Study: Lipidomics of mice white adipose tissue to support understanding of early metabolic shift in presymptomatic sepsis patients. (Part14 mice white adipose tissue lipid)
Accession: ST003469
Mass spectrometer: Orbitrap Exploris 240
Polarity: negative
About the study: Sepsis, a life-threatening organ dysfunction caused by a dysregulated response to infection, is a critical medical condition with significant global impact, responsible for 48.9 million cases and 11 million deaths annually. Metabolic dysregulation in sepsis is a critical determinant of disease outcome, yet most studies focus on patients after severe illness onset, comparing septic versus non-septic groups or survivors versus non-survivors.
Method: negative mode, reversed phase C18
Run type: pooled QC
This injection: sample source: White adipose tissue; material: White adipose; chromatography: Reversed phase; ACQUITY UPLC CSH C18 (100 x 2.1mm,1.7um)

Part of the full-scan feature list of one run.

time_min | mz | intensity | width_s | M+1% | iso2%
13.21 | 653.491 | 8.9e5 | 3 | - | -
13.21 | 1044.178 | 6.5e5 | 8 | - | -
13.21 | 1241.143 | 5.9e5 | 9 | - | -
13.21 | 863.075 | 5.8e5 | 6 | - | -
13.22 | 311.169 | 5.7e5 | 10 | - | -
13.23 | 1224.183 | 2.0e6 | 7 | 65 | 33
13.23 | 1203.189 | 8.0e5 | 2 | - | -
13.23 | 770.570 | 7.6e5 | 3 | - | -
13.23 | 1281.149 | 4.9e5 | 2 | - | -
13.23 | 1026.242 | 4.5e5 | 8 | - | -
13.24 | 1188.159 | 2.8e6 | 7 | 107 | -
13.24 | 707.527 | 6.6e5 | 5 | - | -
13.24 | 669.119 | 3.7e5 | 3 | - | -
13.24 | 1010.129 | 3.4e5 | 3 | - | -
13.25 | 1221.186 | 2.0e6 | 7 | 108 | -
13.25 | 371.065 | 5.1e5 | 8 | - | -
13.25 | 1025.239 | 4.0e5 | 5 | - | -
13.25 | 1015.089 | 3.2e5 | 5 | - | -
13.25 | 982.227 | 2.8e5 | 6 | - | -
13.26 | 1289.171 | 1.5e6 | 10 | 113 | -
13.26 | 1180.187 | 1.4e6 | 5 | - | -
13.26 | 995.078 | 1.1e6 | 8 | 71 | 76
13.26 | 843.659 | 6.7e5 | 5 | 57 | -
13.27 | 206.973 | 9.2e5 | 23 | - | -
13.27 | 817.645 | 7.9e5 | 5 | 52 | -
13.27 | 1324.307 | 4.0e5 | 3 | - | -
13.28 | 1057.224 | 8.5e5 | 5 | 87 | 87
13.28 | 1368.186 | 3.2e5 | 5 | - | -
13.28 | 1328.198 | 2.8e5 | 8 | - | -
13.29 | 949.164 | 1.4e6 | 8 | - | -
13.29 | 1006.168 | 1.1e6 | 4 | - | -
13.29 | 1039.213 | 5.9e5 | 8 | 100 | -
13.29 | 1077.174 | 3.1e5 | 4 | - | -
13.30 | 950.165 | 1.5e6 | 7 | 87 | 65
13.30 | 1293.168 | 1.2e6 | 9 | 77 | 48
13.30 | 1213.155 | 1.2e6 | 14 | 73 | -
13.30 | 1041.201 | 9.5e5 | 8 | 81 | 71
13.30 | 1033.187 | 7.4e5 | 3 | - | -
13.30 | 1112.117 | 4.3e5 | 6 | - | -
13.30 | 1304.204 | 3.4e5 | 3 | - | -
13.30 | 1205.276 | 3.0e5 | 7 | 73 | -
13.33 | 1238.160 | 7.9e5 | 6 | - | -
13.33 | 1133.230 | 4.5e5 | 7 | 101 | 89
13.33 | 1132.246 | 4.0e5 | 8 | - | -
13.33 | 1069.097 | 3.7e5 | 7 | 85 | 85
13.34 | 1211.156 | 7.9e5 | 14 | 105 | -
13.35 | 1233.199 | 1.2e6 | 14 | 51 | -
13.35 | 1260.133 | 4.0e5 | 9 | - | -
13.35 | 491.359 | 3.2e5 | 16 | - | -
13.36 | 817.157 | 8.0e5 | 3 | 63 | 68
13.36 | 1239.164 | 7.3e5 | 11 | 87 | 61
13.36 | 1252.101 | 6.6e5 | 12 | 82 | 62
13.36 | 609.557 | 4.8e5 | 4 | - | -
13.36 | 1250.104 | 4.7e5 | 12 | 109 | -
13.36 | 727.107 | 3.8e5 | 8 | - | -
13.37 | 1219.129 | 3.9e5 | 6 | - | -
13.38 | 873.670 | 2.9e6 | 4 | 41 | 20
13.38 | 1093.150 | 9.6e5 | 5 | 86 | 78
13.38 | 1026.274 | 4.7e5 | 5 | 98 | -
13.38 | 1261.134 | 4.2e5 | 7 | 82 | 70
13.38 | 941.657 | 3.9e5 | 4 | - | -
13.39 | 1026.020 | 7.7e5 | 5 | 95 | -
13.39 | 846.622 | 5.4e5 | 6 | - | -
13.39 | 997.171 | 3.7e5 | 5 | - | -
13.39 | 870.622 | 3.2e5 | 4 | - | -
13.39 | 1019.199 | 3.1e5 | 3 | - | -
13.39 | 875.199 | 3.0e5 | 4 | - | -
13.39 | 1309.173 | 2.8e5 | 5 | 80 | 76
13.39 | 1162.142 | 2.8e5 | 8 | - | -
13.40 | 1090.152 | 2.1e6 | 5 | 63 | 33
13.40 | 778.575 | 1.6e6 | 5 | 50 | -
13.40 | 1170.085 | 1.2e6 | 5 | 72 | 70
13.40 | 843.660 | 9.3e5 | 5 | 37 | -
13.40 | 249.978 | 7.1e5 | 21 | - | -
13.40 | 1026.049 | 5.2e5 | 3 | - | -
13.40 | 981.117 | 5.1e5 | 5 | - | -
13.40 | 1116.056 | 4.7e5 | 5 | 93 | 63
13.40 | 983.115 | 4.4e5 | 5 | - | -
13.41 | 1061.138 | 2.8e6 | 5 | 90 | -
13.41 | 1162.053 | 1.9e6 | 5 | 76 | 51
13.41 | 953.124 | 1.5e6 | 6 | - | -
13.41 | 954.125 | 1.5e6 | 5 | 76 | 51
13.41 | 1160.054 | 1.3e6 | 5 | 113 | -
13.41 | 1152.023 | 9.7e5 | 4 | 71 | 74
13.41 | 1026.304 | 5.8e5 | 6 | 92 | -
13.41 | 802.575 | 5.0e5 | 4 | 72 | -
13.41 | 1115.054 | 3.5e5 | 6 | - | -
13.41 | 1240.074 | 3.3e5 | 11 | - | -
13.42 | 743.139 | 1.4e6 | 5 | - | -
13.42 | 744.140 | 1.2e6 | 3 | 75 | -
13.42 | 957.230 | 8.3e5 | 3 | - | -
13.42 | 1150.025 | 5.9e5 | 4 | 113 | -
13.42 | 833.188 | 4.8e5 | 3 | 81 | 73
13.42 | 1193.096 | 4.8e5 | 3 | 40 | -
13.42 | 941.205 | 3.7e5 | 3 | - | -
13.42 | 1249.198 | 3.4e5 | 11 | - | -
13.43 | 1215.154 | 6.7e5 | 12 | - | -
13.43 | 1022.220 | 5.8e5 | 3 | - | -
13.43 | 1078.099 | 3.6e5 | 3 | - | -
13.43 | 1303.205 | 3.1e5 | 4 | - | -
13.44 | 1311.070 | 4.1e5 | 15 | - | -
13.44 | 1251.288 | 3.2e5 | 3 | - | -
13.45 | 1063.246 | 3.0e5 | 3 | - | -
13.47 | 708.614 | 3.0e5 | 3 | - | -
13.48 | 1092.058 | 2.8e6 | 5 | 81 | 68
13.48 | 1024.176 | 7.1e5 | 5 | - | -
13.48 | 1185.184 | 7.0e5 | 2 | - | -
13.48 | 235.926 | 6.1e5 | 20 | - | -
13.48 | 1123.205 | 4.4e5 | 4 | - | -
13.48 | 1303.041 | 4.2e5 | 11 | - | -
13.48 | 1125.174 | 3.5e5 | 5 | - | -
13.48 | 1310.070 | 3.0e5 | 7 | - | -
13.48 | 446.906 | 2.9e5 | 5 | - | -
13.49 | 881.141 | 2.3e6 | 3 | - | -
13.49 | 1151.188 | 2.2e6 | 12 | 113 | -
13.49 | 1110.117 | 2.1e6 | 5 | 83 | 96
13.49 | 1090.059 | 2.0e6 | 5 | 93 | -
13.49 | 1206.099 | 1.6e6 | 3 | 71 | 61
13.49 | 897.153 | 1.3e6 | 4 | - | -
13.49 | 1204.100 | 1.0e6 | 4 | 100 | -
13.49 | 1215.135 | 9.5e5 | 4 | 97 | 76
13.49 | 967.323 | 9.2e5 | 5 | - | -
13.49 | 1242.073 | 7.5e5 | 12 | 63 | 43
13.49 | 1056.091 | 5.0e5 | 3 | 95 | -
13.49 | 1241.076 | 4.7e5 | 12 | - | -
13.49 | 1126.175 | 4.5e5 | 4 | - | -
13.49 | 1104.165 | 4.4e5 | 3 | - | -
13.49 | 702.544 | 3.2e5 | 3 | - | -
13.50 | 1033.183 | 2.3e6 | 5 | 75 | 68
13.50 | 1037.190 | 1.1e6 | 4 | 90 | 93
13.50 | 1183.200 | 5.4e5 | 8 | 87 | -
13.50 | 1115.147 | 4.8e5 | 8 | - | -
13.50 | 1055.091 | 4.0e5 | 4 | - | -
13.50 | 1187.177 | 3.9e5 | 3 | - | -
13.50 | 1087.210 | 3.8e5 | 5 | - | -
13.51 | 310.931 | 3.1e5 | 21 | - | -
13.52 | 849.110 | 8.4e5 | 6 | 61 | 40
13.52 | 680.583 | 7.6e5 | 4 | 68 | -
13.52 | 654.567 | 3.4e5 | 3 | - | -
13.53 | 833.189 | 2.6e6 | 3 | 57 | 62
13.53 | 595.121 | 2.2e6 | 3 | 41 | -
13.53 | 1040.121 | 1.4e6 | 3 | - | -
13.53 | 1042.122 | 1.3e6 | 2 | - | -
13.53 | 1032.091 | 9.5e5 | 3 | - | -
13.53 | 461.116 | 8.1e5 | 5 | 40 | -
13.53 | 747.136 | 8.0e5 | 3 | - | -
13.53 | 521.083 | 7.0e5 | 10 | - | -
13.53 | 1050.151 | 6.6e5 | 3 | 98 | 94
13.53 | 639.127 | 6.4e5 | 3 | - | -
13.53 | 1428.117 | 4.7e5 | 5 | 98 | 86
13.53 | 1312.069 | 4.2e5 | 16 | - | -
13.54 | 1278.100 | 1.1e6 | 3 | 86 | 62
13.54 | 1277.102 | 7.3e5 | 5 | - | -
13.54 | 1303.202 | 4.6e5 | 3 | 94 | 56
13.54 | 1252.196 | 3.6e5 | 8 | - | -
13.55 | 1120.143 | 1.4e6 | 3 | 79 | -
13.55 | 1118.141 | 1.1e6 | 3 | - | -
13.55 | 1128.174 | 8.8e5 | 3 | 102 | -
13.55 | 1108.118 | 5.3e5 | 3 | - | -
13.55 | 1308.190 | 3.5e5 | 4 | - | -
13.55 | 1381.218 | 3.4e5 | 3 | - | -
13.56 | 949.162 | 1.6e6 | 4 | 92 | -
13.56 | 935.202 | 7.6e5 | 5 | 91 | 102
13.57 | 1071.166 | 2.4e6 | 7 | 95 | -
13.57 | 921.150 | 1.9e6 | 4 | 93 | 90
13.57 | 1040.212 | 1.2e6 | 3 | 75 | -
13.57 | 967.063 | 1.1e6 | 3 | - | -
13.57 | 714.056 | 5.2e5 | 6 | - | -
13.58 | 1073.166 | 2.7e6 | 6 | 64 | 31
13.58 | 925.662 | 1.8e6 | 6 | 77 | -
13.58 | 778.574 | 1.5e6 | 5 | - | -
13.58 | 1329.194 | 8.2e5 | 19 | - | -
13.58 | 847.645 | 5.9e5 | 4 | - | -
13.60 | 203.074 | 1.7e6 | 5 | - | -
13.60 | 1221.184 | 1.6e6 | 5 | 90 | 109
13.60 | 935.112 | 1.4e6 | 9 | - | -
13.60 | 1325.195 | 1.2e6 | 27 | - | -
13.60 | 567.088 | 1.0e6 | 6 | - | -
13.60 | 993.651 | 6.9e5 | 5 | 71 | -
13.60 | 201.071 | 6.8e5 | 6 | - | -
13.60 | 227.492 | 6.0e5 | 6 | - | -
13.60 | 954.127 | 5.0e5 | 6 | - | -
13.60 | 1161.149 | 5.0e5 | 7 | - | -
13.60 | 713.055 | 4.9e5 | 4 | - | -
13.61 | 298.047 | 2.8e6 | 3 | - | -
13.61 | 1174.465 | 2.6e6 | 3 | - | -
13.61 | 1199.286 | 2.3e6 | 3 | 117 | -
13.61 | 299.043 | 2.2e6 | 3 | - | -
13.61 | 1175.111 | 2.2e6 | 3 | 76 | -
13.61 | 1227.207 | 1.1e6 | 3 | 93 | -
13.61 | 995.078 | 9.1e5 | 6 | - | -
13.61 | 293.578 | 8.7e5 | 3 | - | -
13.61 | 293.827 | 8.1e5 | 3 | - | -
13.61 | 803.194 | 7.3e5 | 4 | - | -
13.61 | 1026.257 | 6.2e5 | 4 | - | -
13.61 | 1026.090 | 5.4e5 | 5 | 102 | -
13.61 | 1145.185 | 5.4e5 | 15 | - | -
13.61 | 1147.182 | 5.1e5 | 5 | - | -
13.61 | 227.496 | 4.6e5 | 10 | - | -
13.61 | 939.102 | 4.4e5 | 8 | - | -
13.62 | 706.599 | 2.4e6 | 4 | 46 | -
13.62 | 1132.133 | 1.6e6 | 4 | 88 | 60
13.62 | 1131.133 | 1.3e6 | 5 | - | -
13.62 | 899.646 | 1.3e6 | 5 | - | -
13.62 | 996.079 | 9.2e5 | 7 | 85 | 59
13.62 | 727.107 | 6.4e5 | 6 | - | -
13.63 | 833.187 | 9.0e5 | 3 | - | -
13.63 | 967.633 | 6.2e5 | 3 | - | -
13.64 | 861.182 | 2.3e6 | 3 | 85 | 67
13.64 | 1254.147 | 2.1e6 | 7 | 79 | -
13.64 | 936.112 | 1.5e6 | 8 | 89 | -
13.64 | 595.122 | 1.5e6 | 7 | 43 | -
13.64 | 834.622 | 1.2e6 | 5 | - | -
13.64 | 891.196 | 8.7e5 | 4 | - | -
13.64 | 859.205 | 7.8e5 | 4 | - | -
13.64 | 640.128 | 6.9e5 | 3 | - | -
13.64 | 1205.282 | 5.7e5 | 3 | - | -
13.65 | 1272.207 | 1.4e6 | 12 | 111 | -
13.65 | 1253.150 | 1.4e6 | 8 | - | -
13.65 | 889.197 | 9.9e5 | 4 | - | -
13.65 | 890.198 | 9.4e5 | 4 | - | -
13.65 | 849.110 | 6.9e5 | 8 | - | -
13.66 | 1153.188 | 2.8e6 | 5 | 77 | 49
13.66 | 1151.188 | 2.2e6 | 4 | 94 | -
13.66 | 1183.195 | 7.3e5 | 3 | 47 | -
13.66 | 1079.188 | 4.2e5 | 3 | - | -
13.67 | 1215.142 | 5.5e5 | 3 | 74 | -
13.67 | 1214.154 | 4.5e5 | 6 | - | -
13.67 | 870.667 | 4.2e5 | 3 | - | -
13.67 | 462.116 | 2.9e5 | 6 | - | -
13.67 | 1211.153 | 2.9e5 | 7 | - | -
13.68 | 1291.172 | 1.1e6 | 8 | 59 | 51
13.68 | 1289.173 | 9.0e5 | 7 | - | -
13.68 | 1182.184 | 5.7e5 | 8 | - | -
13.68 | 1212.155 | 4.0e5 | 7 | - | -
13.68 | 1413.158 | 2.8e5 | 5 | - | -
13.69 | 1264.176 | 2.3e6 | 8 | - | -
13.69 | 1262.179 | 1.6e6 | 10 | 102 | -
13.69 | 844.651 | 9.1e5 | 4 | 47 | -
13.69 | 1227.226 | 5.4e5 | 4 | - | -
13.69 | 1129.261 | 5.3e5 | 5 | 110 | 108
13.69 | 754.575 | 3.6e5 | 3 | - | -
13.69 | 1373.149 | 3.4e5 | 12 | - | -
13.69 | 755.578 | 3.1e5 | 5 | - | -
13.69 | 844.606 | 3.0e5 | 6 | - | -
13.70 | 1324.106 | 9.0e5 | 5 | 93 | -
13.70 | 860.638 | 5.6e5 | 7 | 52 | -
13.70 | 683.527 | 5.1e5 | 3 | - | -
13.70 | 1386.164 | 4.1e5 | 9 | - | -
13.70 | 1389.164 | 2.8e5 | 8 | - | -
13.72 | 1328.196 | 1.1e6 | 20 | - | -
13.72 | 206.973 | 7.9e5 | 16 | - | -
13.72 | 886.653 | 4.0e5 | 6 | - | -
13.73 | 1205.061 | 1.6e6 | 4 | 98 | -
13.73 | 1009.130 | 1.3e6 | 10 | 92 | 101
13.73 | 1253.066 | 1.0e6 | 5 | 47 | 41
13.73 | 1084.148 | 8.0e5 | 3 | - | -
13.73 | 1251.064 | 7.2e5 | 5 | 104 | -
13.73 | 249.978 | 7.1e5 | 16 | - | -
13.73 | 371.066 | 5.9e5 | 8 | 31 | -
13.73 | 1104.180 | 4.7e5 | 3 | - | -
13.73 | 1284.091 | 4.1e5 | 5 | - | -
13.73 | 1070.095 | 3.3e5 | 8 | 82 | -
13.73 | 1069.095 | 3.0e5 | 5 | - | -
13.74 | 1295.109 | 7.8e5 | 5 | 125 | -
13.74 | 1065.221 | 4.6e5 | 3 | 100 | 97
13.74 | 1330.197 | 4.0e5 | 14 | 66 | -
13.74 | 1058.243 | 3.6e5 | 3 | - | -
13.74 | 1094.176 | 3.3e5 | 3 | - | -
13.75 | 1164.207 | 1.1e6 | 5 | - | -
13.75 | 1087.218 | 1.1e6 | 4 | 52 | 30
13.75 | 1086.219 | 9.4e5 | 5 | - | -
13.75 | 1380.221 | 5.4e5 | 15 | 114 | 94
13.75 | 910.652 | 4.0e5 | 3 | - | -
13.75 | 1384.077 | 3.3e5 | 5 | 99 | 87
13.75 | 1174.203 | 3.1e5 | 4 | - | -
13.76 | 1085.217 | 8.0e5 | 9 | - | -
13.76 | 235.926 | 6.5e5 | 14 | - | -
13.76 | 1337.068 | 5.5e5 | 6 | 116 | -
13.76 | 1325.305 | 5.1e5 | 5 | - | -
13.76 | 1324.308 | 3.8e5 | 5 | - | -
13.77 | 521.083 | 2.1e6 | 5 | 45 | 28
13.77 | 861.184 | 1.4e6 | 4 | 85 | 68
13.77 | 661.109 | 8.1e5 | 4 | 66 | 42
13.77 | 1050.150 | 7.6e5 | 5 | 84 | 73
13.77 | 978.230 | 5.5e5 | 4 | 73 | -
13.77 | 977.232 | 5.4e5 | 5 | - | -
13.77 | 709.543 | 5.2e5 | 4 | - | -
13.77 | 248.960 | 4.2e5 | 15 | - | -
13.77 | 1305.210 | 3.7e5 | 14 | - | -
13.78 | 968.227 | 2.3e6 | 4 | 83 | 81
13.78 | 1155.186 | 1.5e6 | 5 | - | -
13.78 | 1191.097 | 1.1e6 | 4 | 107 | 97
13.78 | 1224.126 | 5.2e5 | 2 | - | -
13.78 | 1042.120 | 4.3e5 | 4 | 51 | -
13.78 | 1214.138 | 4.0e5 | 5 | - | -
13.78 | 788.075 | 3.8e5 | 7 | 70 | -
13.78 | 653.088 | 2.9e5 | 3 | - | -
13.78 | 440.888 | 2.8e5 | 9 | - | -
13.79 | 1428.119 | 1.2e6 | 16 | - | -
13.79 | 879.125 | 9.6e5 | 4 | 54 | 23
13.79 | 878.125 | 9.6e5 | 3 | - | -
13.79 | 1204.282 | 7.3e5 | 3 | 107 | 83
13.79 | 325.184 | 5.1e5 | 16 | - | -
13.79 | 696.611 | 4.2e5 | 6 | - | -
13.79 | 1441.189 | 3.6e5 | 14 | 119 | -
13.79 | 1041.124 | 2.8e5 | 4 | - | -
13.80 | 1039.215 | 2.5e6 | 7 | 95 | 87
13.80 | 710.629 | 6.3e5 | 5 | 49 | -
13.80 | 1077.188 | 4.8e5 | 5 | 68 | 64
13.80 | 1304.209 | 4.1e5 | 10 | - | -
13.80 | 787.074 | 3.7e5 | 9 | - | -
13.80 | 1076.187 | 3.4e5 | 8 | - | -
13.80 | 1174.111 | 2.9e5 | 4 | 89 | 84
13.81 | 638.573 | 9.6e5 | 4 | 40 | -
13.81 | 1323.106 | 8.9e5 | 5 | 123 | -
13.81 | 772.586 | 4.4e5 | 5 | - | -
13.81 | 664.589 | 3.3e5 | 3 | - | -
13.82 | 854.673 | 8.0e5 | 5 | 76 | -
13.82 | 1069.278 | 6.7e5 | 3 | 80 | 71
13.82 | 762.586 | 3.1e5 | 3 | - | -
13.83 | 1101.255 | 2.7e6 | 4 | 104 | 103
13.83 | 567.088 | 2.5e6 | 3 | 47 | 33
13.83 | 694.599 | 2.5e6 | 4 | 46 | -
13.83 | 1012.202 | 1.1e6 | 3 | 82 | -
13.83 | 1037.235 | 1.0e6 | 3 | 93 | -
13.83 | 507.121 | 7.5e5 | 4 | - | -
13.83 | 1012.128 | 6.1e5 | 5 | 54 | -
13.83 | 1432.117 | 5.9e5 | 14 | 59 | -
13.83 | 684.570 | 5.9e5 | 4 | 70 | 37
13.83 | 1390.001 | 5.0e5 | 5 | 95 | 97
13.83 | 508.122 | 4.1e5 | 3 | - | -
13.83 | 1398.032 | 3.6e5 | 6 | 116 | -
13.83 | 1144.131 | 3.6e5 | 3 | - | -
13.83 | 1114.228 | 3.4e5 | 3 | - | -
13.84 | 1091.222 | 2.7e6 | 3 | 92 | -
13.84 | 1145.093 | 2.4e6 | 5 | 106 | -
13.84 | 461.116 | 2.2e6 | 4 | 46 | 30
13.84 | 803.105 | 1.8e6 | 3 | 69 | 62
13.84 | 893.155 | 1.1e6 | 4 | - | -
13.84 | 894.156 | 1.1e6 | 3 | 74 | 40
13.84 | 859.690 | 1.1e6 | 5 | 55 | 15
13.84 | 1400.030 | 6.2e5 | 4 | 78 | 57
13.84 | 1379.107 | 3.8e5 | 4 | 94 | 97
13.84 | 1383.215 | 3.5e5 | 14 | 49 | -
13.84 | 1388.002 | 3.2e5 | 5 | 102 | -
13.84 | 1186.327 | 3.2e5 | 4 | - | -
13.84 | 798.601 | 3.0e5 | 5 | - | -
13.86 | 1248.218 | 2.5e6 | 4 | 102 | 87
13.86 | 1247.218 | 1.8e6 | 5 | - | -
13.86 | 1162.226 | 1.6e6 | 4 | - | -
13.86 | 1164.215 | 1.0e6 | 4 | 70 | -
13.86 | 828.656 | 7.7e5 | 4 | 44 | -
13.86 | 1379.220 | 4.9e5 | 14 | - | -
13.86 | 833.674 | 4.4e5 | 5 | 63 | -
13.86 | 1413.165 | 3.9e5 | 5 | 120 | -
13.86 | 445.084 | 3.6e5 | 14 | - | -
13.86 | 668.584 | 3.6e5 | 3 | - | -
13.87 | 1279.296 | 5.2e5 | 4 | 95 | -
13.87 | 708.614 | 5.1e5 | 5 | 45 | -
13.87 | 1472.347 | 4.9e5 | 3 | 138 | -
13.87 | 1473.124 | 3.8e5 | 6 | 125 | -
13.87 | 1356.191 | 3.5e5 | 4 | 84 | 49
13.87 | 1306.209 | 2.8e5 | 14 | - | -
13.88 | 1263.138 | 2.1e6 | 9 | 119 | -
13.88 | 1155.186 | 9.6e5 | 3 | - | -
13.88 | 1215.137 | 4.6e5 | 5 | - | -
13.89 | 690.604 | 2.5e6 | 5 | 57 | -
13.89 | 1427.118 | 8.2e5 | 13 | - | -
13.89 | 680.575 | 6.1e5 | 4 | 59 | -
13.89 | 707.594 | 3.4e5 | 3 | - | -
13.89 | 1313.179 | 2.9e5 | 4 | - | -
13.90 | 1338.194 | 1.8e6 | 12 | - | -
13.90 | 1336.197 | 1.4e6 | 10 | - | -
13.90 | 1340.189 | 1.3e6 | 9 | - | -
13.90 | 1430.119 | 1.1e6 | 19 | - | -
13.90 | 1355.192 | 6.3e5 | 4 | - | -
13.91 | 664.589 | 1.2e6 | 4 | - | -
13.91 | 1072.166 | 8.7e5 | 5 | 80 | -
13.91 | 1389.167 | 5.7e5 | 6 | - | -
13.92 | 1039.233 | 2.9e6 | 3 | 73 | -
13.92 | 1038.235 | 2.7e6 | 4 | - | -
13.92 | 1011.200 | 2.0e6 | 12 | - | -
13.92 | 935.111 | 1.3e6 | 5 | - | -
13.92 | 1014.199 | 1.3e6 | 11 | - | -
13.92 | 817.178 | 1.2e6 | 3 | 70 | -
13.92 | 1302.220 | 7.9e5 | 5 | 125 | -
13.92 | 895.154 | 7.8e5 | 4 | - | -
13.92 | 1387.165 | 6.5e5 | 10 | - | -
13.92 | 1282.290 | 6.1e5 | 5 | - | -
13.92 | 893.155 | 5.5e5 | 5 | - | -
13.93 | 1248.501 | 2.7e6 | 3 | - | -
13.93 | 1037.234 | 2.4e6 | 4 | - | -
13.93 | 1012.200 | 2.3e6 | 12 | - | -
13.93 | 1026.249 | 2.2e6 | 4 | 66 | 37
13.93 | 299.044 | 2.2e6 | 4 | - | -
13.93 | 1248.118 | 2.1e6 | 3 | - | -
13.93 | 1326.190 | 2.0e6 | 9 | - | -
13.93 | 1248.463 | 1.5e6 | 3 | - | -
13.93 | 1273.304 | 1.5e6 | 4 | 125 | -
